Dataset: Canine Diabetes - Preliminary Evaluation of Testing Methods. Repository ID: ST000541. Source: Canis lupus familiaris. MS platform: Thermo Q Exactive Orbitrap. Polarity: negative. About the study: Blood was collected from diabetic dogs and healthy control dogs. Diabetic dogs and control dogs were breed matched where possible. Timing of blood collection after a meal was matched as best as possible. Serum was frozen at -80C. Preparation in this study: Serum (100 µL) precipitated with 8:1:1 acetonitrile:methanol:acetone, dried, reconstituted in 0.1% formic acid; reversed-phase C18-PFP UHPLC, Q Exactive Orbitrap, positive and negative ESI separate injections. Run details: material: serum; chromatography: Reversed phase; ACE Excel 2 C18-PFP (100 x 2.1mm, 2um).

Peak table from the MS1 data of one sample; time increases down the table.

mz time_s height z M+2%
203.1289 542 7.9e4 1 -
234.0302 543 2.1e5 1 28
261.0493 543 7.9e4 1 -
306.0295 544 2.1e5 1 -
312.0465 544 1.3e5 1 -
219.1138 544 1.5e5 1 -
199.0975 544 1.3e5 1 -
224.0928 544 1.1e5 1 -
210.0771 544 1.0e5 1 -
145.0870 545 5.2e5 1 -
385.1502 545 8.2e4 1 -
248.9603 546 1.8e5 1 7
146.9661 546 8.0e4 - -
387.1661 547 5.0e5 1 4
241.1082 547 1.2e5 1 -
186.1135 548 9.6e4 1 -
253.0176 548 4.1e5 1 4
234.0963 548 1.1e5 1 -
299.0650 549 9.0e4 1 -
249.0800 549 1.1e5 - -
334.1330 550 1.7e5 - -
180.0666 550 9.5e4 1 -
212.0023 550 4.3e5 1 4
401.1428 550 8.3e4 1 -
232.0226 550 4.4e5 1 -
181.0540 550 3.1e5 1 -
249.0127 550 2.1e5 1 -
221.9939 550 1.8e5 1 31
351.0598 550 1.1e5 1 -
287.1012 550 8.5e4 1 -
120.0455 550 2.5e5 1 -
300.0100 550 1.1e5 1 -
136.0404 550 8.1e4 - -
319.1298 551 1.7e5 1 -
455.1534 551 8.1e4 1 -
313.0807 552 3.7e5 1 -
375.0509 552 8.3e4 1 -
303.0517 552 7.6e4 - -
658.3264 552 7.7e4 1 -
200.1292 552 5.1e5 1 -
243.1236 553 2.6e5 1 -
418.1384 553 9.6e4 1 -
514.2842 553 2.4e5 1 -
291.0907 553 2.4e5 1 5
297.9920 553 7.4e4 - -
308.0210 553 2.5e5 1 -
277.0668 553 1.1e5 1 -
271.0500 553 2.2e5 - -
347.1245 554 1.4e5 1 -
272.0540 554 5.4e5 1 2
262.0255 554 1.1e5 - -
334.0245 554 1.1e5 1 -
232.1012 555 1.0e5 1 -
186.1135 555 8.5e4 - -
159.1027 555 8.3e4 - -
92.0250 556 1.9e5 - -
213.0745 557 9.4e4 1 -
343.1397 557 1.0e5 1 -
232.9947 558 5.5e5 1 10
215.0019 559 5.2e5 1 -
660.3423 559 2.6e5 1 13
210.9452 559 7.4e4 - -
357.1012 559 9.5e4 1 -
259.1185 559 8.8e4 1 -
126.9951 560 9.5e4 - -
248.9895 561 6.0e5 1 9
88.9877 561 1.6e5 - -
242.9433 561 6.1e5 - -
286.0730 561 1.1e5 1 -
279.0331 561 7.4e4 1 -
243.1236 562 1.3e5 - -
158.9786 562 2.0e5 - -
79.9564 562 1.2e5 - -
178.9489 563 1.2e5 - -
297.0048 563 2.3e5 1 -
328.9648 563 2.0e5 1 -
256.9657 563 1.4e5 1 -
200.0926 563 1.1e5 1 -
119.0498 564 6.3e5 - -
79.9565 564 1.3e5 - -
266.9943 564 6.0e5 - -
421.0033 564 8.3e4 1 -
334.9817 564 1.7e5 - -
411.0730 564 1.2e5 1 -
283.9847 564 8.2e4 - -
217.0174 564 7.9e4 1 -
196.0075 564 5.3e5 1 5
510.2528 566 3.0e5 1 9
197.0820 566 9.5e4 1 -
193.0354 566 9.0e4 - -
173.0819 566 7.3e4 - -
214.1448 567 4.5e5 1 -
88.9877 567 1.8e5 - -
151.0400 567 9.7e4 - -
228.9940 568 1.4e5 - -
185.0818 568 9.8e4 1 -
182.9885 568 5.3e5 1 -
333.0073 568 5.1e5 1 3
231.0330 569 1.0e5 - -
343.2123 570 2.6e5 - -
